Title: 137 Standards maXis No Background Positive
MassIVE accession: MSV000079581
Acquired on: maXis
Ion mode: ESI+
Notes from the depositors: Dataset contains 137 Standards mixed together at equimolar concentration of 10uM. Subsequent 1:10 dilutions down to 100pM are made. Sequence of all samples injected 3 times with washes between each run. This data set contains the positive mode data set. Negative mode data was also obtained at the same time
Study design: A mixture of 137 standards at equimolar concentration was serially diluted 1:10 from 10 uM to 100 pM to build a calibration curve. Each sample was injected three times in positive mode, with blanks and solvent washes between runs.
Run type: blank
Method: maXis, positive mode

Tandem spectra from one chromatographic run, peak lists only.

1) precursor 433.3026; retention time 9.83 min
194.9975 (100.0); 179.0024 (76.8); 229.0036 (71.8); 210.9948 (62.8); 213.0087 (55.1); 180.9822 (54.4); 214.9869 (53.7); 164.9866 (50.5); 198.9918 (48.3); 197.0135 (45.9); 247.0151 (44.3); 281.1078 (33.7); 433.2976 (30.1); 232.9963 (29.0); 180.0062 (27.5); 283.0816 (25.5); 231.0107 (24.2); 196.9769 (23.9); 267.0886 (23.3); 215.9922 (23.1); 431.2646 (22.2); 248.0110 (21.4); 250.0973 (18.0); 182.9954 (17.1); 431.1769 (16.6); 211.9904 (15.3); 249.0766 (15.0); 299.0852 (14.7)

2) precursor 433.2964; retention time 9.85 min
179.0011 (100.0); 213.0044 (78.2); 194.9953 (75.7); 229.0018 (75.0); 214.9866 (68.6); 197.0102 (65.3); 210.9926 (60.7); 180.9802 (51.4); 196.9736 (47.5); 267.0928 (42.7); 164.9850 (30.6); 247.0104 (28.4); 214.0066 (26.7); 198.9896 (26.3); 230.9967 (25.6); 179.9987 (24.9); 232.9988 (23.9); 216.9845 (21.4); 299.0801 (20.8); 198.0092 (17.8); 281.1075 (17.1); 182.9987 (16.3); 433.2941 (15.6); 431.1731 (13.8); 250.0754 (13.5); 197.9701 (12.9); 213.0450 (12.1); 166.9827 (11.8)

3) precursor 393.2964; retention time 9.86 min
393.2932 (100.0); 134.0946 (95.5); 149.0243 (53.9); 167.9943 (28.2); 279.9665 (23.7); 121.0299 (23.1); 217.0709 (22.1); 257.9622 (22.1); 331.2758 (22.1); 106.0369 (21.8); 175.9611 (21.2); 349.2090 (21.2); 174.9868 (20.8); 197.0654 (20.2); 241.1220 (20.2); 176.9170 (19.6); 281.1697 (19.6); 119.0826 (19.2); 108.0835 (18.9); 167.0709 (18.9); 259.9638 (18.9); 273.1005 (18.9); 303.2045 (18.9); 167.0324 (18.6); 332.1882 (18.6); 171.0146 (18.3); 235.1036 (18.3); 236.9727 (17.9)

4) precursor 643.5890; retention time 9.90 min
171.0146 (100.0); 137.0093 (89.9); 153.0047 (61.1); 391.3063 (56.0); 121.0139 (50.8); 155.0203 (43.0); 643.5858 (35.4); 392.3080 (20.0); 172.0145 (18.1); 98.9848 (15.5); 154.0066 (15.5); 393.3035 (13.3); 138.0114 (12.5); 122.0138 (9.8); 156.0205 (9.5); 373.2964 (9.2); 641.4899 (8.9); 173.0130 (8.2); 601.4846 (8.2); 156.9989 (7.9); 189.0315 (7.6); 229.0044 (7.0); 138.9936 (6.8); 213.0099 (6.4); 230.9779 (6.3); 121.8829 (6.2); 450.3088 (6.1); 626.5916 (6.1)

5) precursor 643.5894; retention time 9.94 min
171.0153 (100.0); 391.3077 (93.0); 121.0150 (84.8); 137.0092 (60.5); 153.0036 (53.5); 643.5903 (51.0); 392.3100 (40.1); 155.0216 (28.5); 138.0100 (15.7); 154.0072 (10.8); 139.0061 (10.4); 407.2999 (10.3); 173.0125 (10.1); 393.3027 (10.0); 193.0815 (9.6); 229.0047 (9.5); 198.9933 (9.4); 172.0145 (9.0); 283.2593 (9.0); 389.2928 (8.5); 601.4859 (8.4); 640.5648 (8.2); 122.0164 (8.1); 602.4805 (7.8); 368.7245 (7.4); 374.3021 (7.2); 640.9528 (7.2); 641.3336 (7.2)

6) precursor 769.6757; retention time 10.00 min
769.6707 (100.0); 229.0003 (66.8); 213.0076 (42.9); 194.9955 (23.7); 214.9878 (23.4); 197.0128 (21.3); 435.2791 (20.7); 247.0194 (19.3); 198.9934 (18.6); 267.0905 (18.4); 230.0054 (17.8); 281.1066 (16.5); 179.0014 (15.8); 124.0872 (14.7); 180.9800 (14.6); 198.0136 (13.0); 164.9861 (12.7); 282.1041 (11.7); 210.9892 (11.3); 449.2973 (9.3); 436.2521 (9.2); 237.0661 (8.6); 194.0267 (8.2); 195.0182 (8.2); 285.0940 (8.1); 297.1094 (8.1); 75.0242 (7.8); 263.0942 (7.8)

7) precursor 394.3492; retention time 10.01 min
394.3491 (100.0); 134.0976 (17.3); 323.2606 (3.4); 322.2545 (2.4); 135.1001 (2.1); 324.2653 (0.6)

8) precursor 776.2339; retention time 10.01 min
355.0703 (100.0); 299.0613 (47.2); 223.0638 (33.5); 356.0725 (29.1); 371.1017 (26.1); 359.0280 (24.6); 429.0868 (17.6); 225.0455 (15.6); 285.0110 (14.5); 430.0903 (13.7); 341.0179 (12.9); 372.1030 (12.8); 300.0612 (12.4); 149.0446 (12.1); 281.0541 (11.2); 286.0081 (9.6); 431.0849 (8.2); 224.0647 (7.5); 373.0920 (7.4); 415.0335 (7.4); 360.0310 (7.2); 297.0839 (6.8); 167.0554 (6.3); 445.1202 (5.7); 357.0680 (5.7); 147.0639 (5.6); 150.0449 (5.6); 416.0298 (5.6)

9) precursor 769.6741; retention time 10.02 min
769.6732 (100.0); 228.9995 (79.6); 197.0130 (49.3); 178.9994 (45.9); 194.9950 (36.3); 247.0154 (35.3); 210.9919 (33.6); 214.9877 (29.8); 213.0068 (28.8); 180.9786 (28.2); 435.2758 (27.7); 211.9898 (18.3); 230.0034 (16.8); 214.0069 (16.6); 231.0175 (16.3); 283.0840 (15.2); 417.2676 (14.9); 767.7691 (14.9); 164.9832 (14.7); 281.1073 (14.4); 157.1236 (13.4); 198.9919 (13.0); 289.1258 (12.2); 251.0789 (11.8); 195.9953 (11.6); 539.3153 (11.6); 224.0305 (11.5); 388.2679 (11.5)

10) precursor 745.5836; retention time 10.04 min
325.0786 (100.0); 254.9984 (56.5); 240.9821 (55.2); 339.0917 (54.2); 224.9900 (53.1); 341.1068 (52.9); 663.4603 (51.3); 579.3732 (39.1); 495.2789 (38.7); 268.9827 (38.5); 411.1866 (35.8); 254.9615 (35.4); 509.2822 (35.2); 355.0858 (33.3); 743.5685 (31.2); 577.3629 (28.0); 340.0938 (27.2); 343.1054 (27.0); 426.2028 (27.0); 238.9723 (26.6); 393.1719 (25.7); 270.9946 (25.5); 256.9789 (25.3); 425.2072 (25.1); 243.0031 (24.9); 357.1051 (24.5); 423.1853 (24.5); 409.1699 (23.2)

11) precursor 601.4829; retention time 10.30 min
229.0026 (100.0); 213.0069 (98.0); 179.0007 (75.7); 601.4883 (58.0); 194.9962 (57.5); 214.9853 (50.9); 197.0133 (48.1); 198.9926 (43.4); 267.0880 (39.0); 283.1038 (33.3); 164.9848 (31.5); 195.9950 (30.7); 210.9917 (29.2); 180.9869 (27.5); 249.0775 (26.6); 231.0148 (26.0); 297.0937 (25.1); 199.9911 (24.3); 233.9922 (23.1); 215.9865 (21.8); 283.0849 (21.4); 198.0128 (20.9); 165.9856 (20.6); 232.9979 (20.6); 230.0005 (20.4); 230.9818 (20.1); 247.0098 (19.3); 281.1053 (18.1)

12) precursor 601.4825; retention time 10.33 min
229.0002 (100.0); 601.4828 (60.5); 197.0106 (45.8); 267.0919 (42.2); 213.0075 (40.4); 194.9954 (39.9); 214.9874 (32.7); 196.9742 (31.6); 198.9918 (26.5); 179.0013 (23.9); 283.0823 (23.9); 281.0977 (20.6); 180.9800 (17.9); 247.0089 (17.9); 195.9951 (17.0); 198.0121 (16.4); 180.0025 (16.2); 249.0786 (15.3); 248.0121 (13.8); 232.9980 (13.7); 215.9842 (11.2); 231.0140 (10.0); 115.0795 (9.8); 598.6189 (9.8); 436.2769 (9.7); 45.9427 (9.0); 281.1259 (8.6); 449.2947 (8.6)

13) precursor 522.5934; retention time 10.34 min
522.5945 (100.0); 247.0163 (12.2); 248.2426 (9.9); 228.9564 (9.7); 507.3141 (9.6); 299.3603 (9.3); 380.1798 (9.3); 270.2397 (9.1); 298.2776 (9.1); 370.2070 (9.1); 519.5162 (8.9); 191.1809 (8.7); 479.2844 (8.4); 298.3602 (8.1); 117.0907 (8.0); 253.1907 (8.0); 116.0347 (7.8); 177.1287 (7.7); 519.4666 (7.7); 140.1401 (7.5); 239.2363 (7.4); 482.2877 (7.1); 519.3317 (7.1); 200.9449 (6.9); 209.1600 (6.9); 507.4250 (6.9); 509.2323 (6.8); 520.4274 (6.8)

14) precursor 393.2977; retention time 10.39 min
149.0249 (100.0); 134.0968 (93.5); 393.2983 (59.7); 140.1527 (29.9); 282.2256 (29.9); 161.0146 (28.6); 116.9709 (28.1); 226.2136 (27.3); 149.0952 (26.4); 109.0991 (26.0); 140.0303 (25.5); 175.0086 (24.7); 203.1132 (24.7); 324.2664 (24.7); 135.0968 (24.2); 319.1889 (23.8); 359.2035 (23.8); 228.2303 (23.4); 309.1855 (23.4); 390.2481 (23.4); 155.0298 (22.9); 347.1666 (22.5); 321.2486 (21.2); 377.3499 (21.2); 177.1559 (20.8); 242.2388 (20.8); 320.0916 (20.3); 322.1007 (20.3)

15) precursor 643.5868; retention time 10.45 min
171.0142 (100.0); 391.3040 (66.6); 153.0049 (64.0); 137.0083 (61.9); 155.0197 (52.9); 121.0134 (39.8); 643.5885 (37.6); 392.3098 (34.2); 407.2986 (29.6); 172.0124 (28.8); 601.4803 (26.6); 214.9896 (26.2); 267.0952 (18.8); 182.9734 (18.0); 640.6756 (18.0); 389.2939 (15.7); 98.9812 (15.4); 113.1348 (15.0); 216.9983 (14.8); 154.0027 (14.0); 640.5643 (14.0); 408.3013 (13.9); 641.6447 (13.9); 373.3039 (13.1); 339.3360 (12.9); 386.9478 (12.7); 293.2363 (12.5); 207.0959 (12.3)

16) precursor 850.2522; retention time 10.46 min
355.0705 (100.0); 356.0715 (59.3); 371.1044 (57.4); 299.0634 (56.4); 359.0284 (50.7); 223.0654 (35.4); 429.0901 (29.3); 285.0145 (29.0); 357.0681 (23.1); 372.1022 (20.3); 149.0468 (16.5); 341.0187 (16.3); 360.0258 (14.3); 239.0965 (13.6); 430.0895 (13.2); 281.0504 (12.9); 300.0641 (12.3); 365.3465 (12.0); 373.0924 (11.2); 445.1245 (11.2); 301.0631 (9.9); 303.0269 (9.9); 225.0458 (9.7); 297.0837 (9.3); 361.0259 (8.7); 416.0432 (8.7); 415.0361 (8.0); 446.1205 (7.9)

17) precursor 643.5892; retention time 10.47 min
171.0148 (100.0); 137.0081 (77.3); 153.0033 (69.4); 98.9842 (66.5); 391.3091 (51.8); 121.0138 (43.3); 643.5854 (40.8); 155.0218 (23.2); 393.3018 (17.7); 172.0110 (15.8); 139.0077 (14.9); 625.5862 (14.7); 602.4828 (14.5); 96.0763 (14.3); 197.0482 (14.3); 392.3064 (14.1); 409.3101 (13.8); 90.9080 (13.6); 99.0095 (12.7); 221.1092 (12.5); 357.8412 (12.3); 197.0099 (12.1); 502.5064 (12.0); 148.0147 (11.8); 213.0142 (11.8); 641.7286 (11.6); 117.0936 (11.4); 423.1560 (11.4)

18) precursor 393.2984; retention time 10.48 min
149.0274 (100.0); 393.2952 (99.3); 165.0351 (47.3); 302.0338 (47.3); 95.0870 (46.6); 213.0664 (46.6); 367.1900 (45.9); 335.2296 (44.5); 186.8448 (43.1); 133.0873 (41.8); 154.0735 (41.1); 134.0976 (40.4); 347.1706 (39.7); 97.0628 (39.0); 224.0185 (38.4); 312.3150 (38.4); 145.1051 (37.0); 194.9914 (36.3); 113.0590 (35.6); 150.0606 (34.9); 157.1361 (34.9); 351.1676 (34.9); 137.0099 (33.6); 284.3055 (32.9); 164.0153 (32.2); 243.9406 (32.2); 135.0946 (30.1); 155.0151 (30.1)

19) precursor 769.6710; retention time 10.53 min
769.6713 (100.0); 194.9938 (31.8); 435.2809 (28.9); 213.0065 (25.5); 247.0123 (25.1); 196.9774 (23.9); 229.0048 (23.9); 197.0118 (23.3); 210.9928 (22.3); 164.9844 (20.3); 267.0969 (19.6); 230.0058 (18.0); 179.0036 (14.0); 249.0861 (12.7); 767.6371 (12.7); 211.9868 (12.5); 216.9974 (12.3); 449.2919 (12.3); 232.9991 (12.2); 268.0894 (12.0); 230.9861 (11.6); 214.0058 (11.5); 425.2014 (11.5); 219.0358 (11.1); 215.9875 (11.0); 198.9960 (10.4); 282.0976 (9.6); 197.0481 (9.2)

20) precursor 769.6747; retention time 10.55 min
769.6725 (100.0); 179.0051 (46.9); 213.0061 (45.2); 197.0123 (37.7); 229.0016 (33.4); 210.9938 (27.3); 180.0015 (20.2); 214.9919 (18.2); 198.9933 (17.9); 232.9975 (17.1); 435.2830 (16.8); 230.0045 (16.6); 164.9853 (15.4); 196.9767 (14.9); 267.0920 (14.7); 195.9971 (12.7); 95.0852 (12.6); 449.2836 (12.3); 194.9982 (12.1); 215.9878 (11.6); 520.3727 (11.3); 191.1165 (11.2); 200.9945 (10.9); 767.5901 (10.7); 279.0910 (10.4); 432.2733 (10.4); 212.9798 (10.1); 149.1344 (9.9)

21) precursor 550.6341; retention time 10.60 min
550.6339 (100.0); 298.3508 (4.7); 126.1074 (1.8); 81.0795 (1.8); 419.9762 (1.7); 547.3645 (1.7); 545.7379 (1.4); 215.0957 (1.3); 521.7515 (1.3); 193.0685 (1.3); 547.4883 (1.3); 548.6115 (1.2); 455.2423 (1.2); 93.0690 (1.1); 300.3509 (1.1); 109.0981 (1.1); 235.8483 (1.1); 532.2798 (1.1); 199.1654 (1.1); 548.5298 (1.1); 135.1213 (1.1); 296.3317 (1.1); 101.0683 (1.0); 257.2499 (1.0); 141.1443 (1.0); 485.1634 (1.0); 547.4573 (1.0); 194.2001 (0.9)

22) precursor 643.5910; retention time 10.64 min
171.0159 (100.0); 153.0064 (71.3); 391.3083 (70.2); 643.5911 (65.2); 392.3130 (52.3); 137.0116 (48.8); 155.0224 (44.1); 98.9846 (39.4); 121.0166 (31.2); 154.0085 (28.2); 149.1333 (23.9); 641.4923 (23.9); 408.3254 (23.0); 629.5170 (17.8); 113.1352 (17.6); 196.9637 (16.7); 139.0292 (16.2); 147.1396 (16.2); 85.1040 (16.0); 229.0119 (15.3); 138.0114 (15.0); 122.9971 (14.6); 585.5080 (14.6); 183.2112 (14.3); 207.0887 (14.3); 407.3043 (14.3); 109.0774 (13.9); 213.0192 (13.9)

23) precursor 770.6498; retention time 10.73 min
770.6519 (100.0); 213.0011 (79.9); 228.9951 (78.4); 281.0977 (59.4); 194.9929 (54.2); 214.9768 (50.9); 179.0009 (39.2); 197.0052 (38.1); 269.0794 (35.9); 435.2596 (35.2); 297.0938 (33.7); 669.0865 (29.3); 124.0866 (28.2); 107.0810 (27.8); 248.9971 (26.4); 266.0629 (26.4); 269.0118 (26.4); 214.0069 (26.0); 115.0723 (25.3); 216.9803 (25.3); 760.9297 (25.3); 215.0119 (24.9); 246.9998 (24.2); 122.0985 (23.8); 149.1311 (23.4); 157.1535 (22.7); 164.9819 (22.7); 282.2388 (22.7)

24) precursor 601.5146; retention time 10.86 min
229.0134 (100.0); 601.5161 (51.7); 213.0227 (48.1); 195.0018 (44.1); 179.0086 (30.6); 230.0102 (23.0); 247.0205 (22.8); 263.1072 (20.9); 197.0240 (19.9); 267.1037 (18.6); 599.3436 (17.8); 231.0188 (17.6); 214.9957 (14.6); 196.9879 (13.8); 233.0227 (13.6); 182.9873 (13.4); 198.0276 (13.4); 164.9922 (13.0); 513.5109 (12.6); 111.0835 (12.5); 214.0179 (12.3); 415.4484 (12.3); 598.6618 (12.3); 599.4976 (12.3); 200.0121 (12.1); 237.0488 (12.1); 283.1460 (12.1); 426.8181 (12.1)

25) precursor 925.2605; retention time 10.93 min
355.0673 (100.0); 371.0997 (49.2); 299.0598 (48.9); 359.0276 (34.4); 429.0838 (29.6); 357.0656 (24.7); 445.1172 (21.9); 360.0244 (21.8); 356.0693 (19.4); 341.0169 (17.6); 281.0514 (15.7); 372.0978 (14.3); 430.0855 (14.1); 285.0124 (13.7); 361.0201 (12.0); 300.0613 (11.4); 149.0439 (10.8); 225.0578 (10.8); 221.0798 (9.8); 223.0639 (9.5); 239.0973 (9.1); 373.0956 (9.1); 415.0315 (8.7); 922.9940 (8.2); 621.4155 (7.6); 99.0818 (7.5); 297.0762 (7.3); 446.1208 (7.3)

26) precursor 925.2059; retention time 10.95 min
355.0444 (100.0); 371.0732 (61.1); 299.0401 (42.1); 445.0891 (40.8); 429.0587 (39.6); 359.0042 (34.0); 356.0446 (31.9); 373.0688 (31.2); 223.0487 (29.1); 372.0755 (27.7); 357.0402 (27.4); 185.1211 (25.2); 225.0279 (24.9); 117.0813 (22.6); 921.9449 (21.1); 430.0560 (19.3); 415.0100 (18.1); 239.0802 (15.7); 282.0281 (15.4); 284.9925 (14.6); 281.0304 (14.2); 360.0024 (13.0); 285.9845 (12.9); 173.1429 (12.7); 266.9766 (12.3); 355.0875 (11.5); 371.1503 (11.5); 341.9961 (11.3)

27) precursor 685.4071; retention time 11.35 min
685.4080 (100.0); 115.0710 (12.1); 149.1258 (12.0); 683.6478 (10.9); 244.0730 (10.6); 126.1299 (10.2); 123.1140 (8.7); 281.0947 (8.5); 373.0562 (8.5); 496.2613 (8.5); 371.2805 (8.3); 183.2054 (8.0); 233.2119 (8.0); 270.2070 (8.0); 611.3510 (8.0); 667.3629 (7.8); 683.3942 (7.8); 177.1008 (7.6); 199.1524 (7.5); 516.3035 (7.3); 109.0987 (7.1); 646.4586 (7.1); 651.5939 (7.1); 339.2381 (6.9); 407.0877 (6.9); 513.2140 (6.9); 683.4860 (6.9); 515.3192 (6.8)

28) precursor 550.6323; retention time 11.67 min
550.6306 (100.0); 298.3478 (4.5); 381.1692 (3.6); 296.3684 (3.4); 319.1303 (3.4); 440.5159 (3.2); 531.9380 (3.2); 533.7920 (3.2); 183.0769 (3.0); 452.7961 (3.0); 413.7966 (2.9); 510.5936 (2.8); 548.5738 (2.8); 149.1373 (2.7); 299.3017 (2.7); 122.9303 (2.4); 546.8598 (2.2); 548.5129 (2.2); 548.6293 (2.2); 534.8994 (2.1); 286.8027 (2.1); 298.1718 (2.1); 355.0700 (2.1); 382.9566 (2.0); 299.3538 (2.0); 196.1349 (1.9); 506.5416 (1.9); 547.6132 (1.8)

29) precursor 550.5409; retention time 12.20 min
550.5406 (100.0); 83.0756 (5.1); 548.5428 (4.7); 299.3043 (4.5); 199.0590 (4.0); 151.1295 (3.8); 545.6322 (3.8); 545.8411 (3.7); 411.2945 (3.5); 149.1178 (3.4); 381.0956 (3.3); 523.1540 (3.3); 216.9029 (3.1); 284.9709 (3.0); 115.0385 (2.9); 281.3354 (2.9); 93.0630 (2.7); 531.6356 (2.6); 548.5076 (2.6); 547.3422 (2.5); 548.4124 (2.5); 245.0860 (2.3); 275.1549 (2.3); 281.2454 (2.2); 298.2996 (2.2); 492.1340 (2.2); 452.8109 (2.1); 299.1908 (2.1)

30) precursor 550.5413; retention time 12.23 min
550.5423 (100.0); 331.1278 (4.6); 298.3015 (3.7); 382.0860 (3.7); 93.0535 (3.5); 227.1448 (3.5); 298.3564 (3.3); 547.2780 (3.3); 296.2862 (3.1); 516.6102 (3.0); 301.3096 (2.9); 358.2400 (2.9); 381.0919 (2.8); 488.8379 (2.8); 409.2457 (2.7); 255.1902 (2.6); 340.7973 (2.6); 512.1920 (2.6); 531.5265 (2.6); 547.3617 (2.6); 299.3111 (2.5); 262.8847 (2.3); 320.2336 (2.2); 531.8060 (2.2); 434.3914 (2.1); 545.8931 (2.1); 473.2000 (2.1); 543.4575 (2.1)

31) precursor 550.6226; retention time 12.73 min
550.6243 (100.0); 298.3464 (6.0); 97.1030 (5.9); 245.1382 (4.3); 219.2045 (3.8); 299.3520 (3.7); 319.0547 (3.7); 509.5761 (3.7); 133.0998 (3.5); 547.3077 (3.4); 353.4179 (3.3); 138.0904 (2.8); 233.7360 (2.5)

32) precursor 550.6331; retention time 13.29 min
550.6337 (100.0); 212.1487 (4.0); 185.1973 (3.6); 298.3521 (3.1); 542.4343 (3.1); 287.2610 (3.0); 299.3508 (2.9); 402.0372 (2.8); 546.4914 (2.7); 287.1498 (2.6); 341.1245 (2.6); 463.2454 (2.6); 351.2850 (2.5); 544.3157 (2.5); 547.4973 (2.4); 114.0722 (2.4); 265.7649 (2.2); 390.2388 (1.9); 548.6003 (1.9)
